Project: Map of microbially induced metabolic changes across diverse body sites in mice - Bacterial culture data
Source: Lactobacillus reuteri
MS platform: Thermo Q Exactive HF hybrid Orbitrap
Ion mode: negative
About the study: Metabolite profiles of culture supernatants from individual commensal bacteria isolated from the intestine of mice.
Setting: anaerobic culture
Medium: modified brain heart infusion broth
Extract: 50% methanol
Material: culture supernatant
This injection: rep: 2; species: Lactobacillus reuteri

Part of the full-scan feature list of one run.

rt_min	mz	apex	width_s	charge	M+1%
7.31	372.212	3.3e4	6	1	17
7.31	431.228	3.1e4	8	1	25
7.31	318.736	2.2e4	16	-	-
7.31	300.134	1.9e4	5	-	-
7.31	357.213	1.7e4	7	-	-
7.31	380.179	1.3e4	5	-	-
7.31	85.999	1.2e4	42	-	-
7.31	599.317	1.1e4	8	1	39
7.32	144.943	3.0e4	40	-	-
7.32	147.938	1.2e4	40	-	-
7.36	299.121	2.2e4	8	-	-
7.36	318.148	1.3e4	6	-	-
7.37	333.074	2.7e4	5	-	-
7.37	272.160	1.7e4	6	-	-
7.37	378.165	1.1e4	5	-	-
7.39	235.108	5.3e4	5	1	12
7.39	146.082	3.5e4	5	-	-
7.39	252.045	2.7e4	5	-	-
7.39	329.988	2.4e4	6	-	-
7.39	320.032	1.6e4	5	-	-
7.39	260.005	1.3e4	5	-	-
7.39	303.166	1.3e4	5	-	-
7.39	342.177	1.2e4	6	-	-
7.39	397.975	1.1e4	6	-	-
7.40	255.131	5.9e4	5	1	11
7.40	279.134	3.3e4	6	1	18
7.40	228.084	2.3e4	9	-	-
7.40	140.985	1.6e4	31	-	-
7.40	142.981	1.6e4	8	-	-
7.40	560.273	1.4e4	9	-	-
7.40	289.955	1.4e4	8	-	-
7.40	257.161	1.3e4	5	-	-
7.40	406.197	1.2e4	6	-	-
7.40	467.988	1.1e4	4	-	-
7.41	387.113	1.0e5	7	1	13
7.41	84.990	8.0e4	14	-	-
7.41	332.014	6.7e4	5	1	9
7.41	465.171	6.5e4	5	-	-
7.41	384.027	6.3e4	5	1	12
7.41	325.995	6.0e4	6	1	12
7.41	341.107	4.4e4	10	-	-
7.41	399.094	3.3e4	29	-	-
7.41	202.048	2.8e4	5	-	-
7.41	238.024	2.6e4	5	-	-
7.41	270.035	2.4e4	5	-	-
7.41	400.001	2.4e4	5	-	-
7.41	156.063	2.0e4	8	-	-
7.41	348.158	1.9e4	9	-	-
7.41	533.158	1.7e4	5	-	-
7.41	455.100	1.7e4	8	-	-
7.41	452.014	1.6e4	5	-	-
7.41	451.108	1.6e4	4	-	-
7.41	347.977	1.5e4	6	-	-
7.41	405.102	1.4e4	4	-	-
7.41	306.011	1.4e4	5	-	-
7.41	388.147	1.4e4	5	-	-
7.41	103.003	1.3e4	24	-	-
7.41	397.068	1.3e4	5	-	-
7.41	286.956	1.2e4	8	-	-
7.42	320.160	9.9e4	5	1	15
7.42	61.988	3.7e4	21	-	-
7.42	286.103	2.0e4	6	1	16
7.44	153.032	2.4e4	4	-	-
7.44	83.025	1.2e4	37	-	-
7.45	135.970	4.4e4	65	-	-
7.45	184.072	3.7e4	5	-	-
7.45	269.111	2.5e4	5	1	12
7.45	144.977	1.1e4	20	-	-
7.46	398.189	3.2e4	9	1	19
7.46	350.170	2.4e4	5	1	19
7.46	401.239	1.5e4	5	-	-
7.47	213.123	3.2e4	14	1	13
7.47	595.271	2.6e4	7	1	27
7.47	587.266	2.2e4	5	-	-
7.47	297.144	2.1e4	4	-	-
7.47	545.280	1.5e4	8	-	-
7.49	469.115	1.4e4	7	-	-
7.50	231.930	1.1e5	33	-	-
7.50	265.118	6.4e4	5	1	14
7.50	187.941	2.5e4	27	-	-
7.51	136.862	5.1e4	9	-	-
7.51	136.861	1.5e4	25	-	-
7.52	153.032	3.8e4	4	-	-
7.52	112.963	2.6e4	9	-	-
7.52	245.095	2.4e4	7	-	-
7.52	457.192	1.3e4	6	-	-
7.54	134.865	7.4e4	25	-	-
7.54	749.349	3.7e4	24	-	-
7.54	98.972	3.4e4	28	-	-
7.54	387.223	1.3e4	8	1	20
7.54	318.148	1.2e4	4	-	-
7.55	373.004	6.5e4	3	-	-
7.55	372.212	4.0e4	8	1	17
7.55	111.020	3.4e4	4	-	-
7.55	235.108	3.3e4	4	-	-
7.55	304.132	2.2e4	5	-	-
7.56	166.054	9.2e4	66	1	5
7.58	291.145	4.9e4	4	1	14
7.58	284.098	4.7e4	44	-	-
7.58	337.150	3.8e4	4	1	16
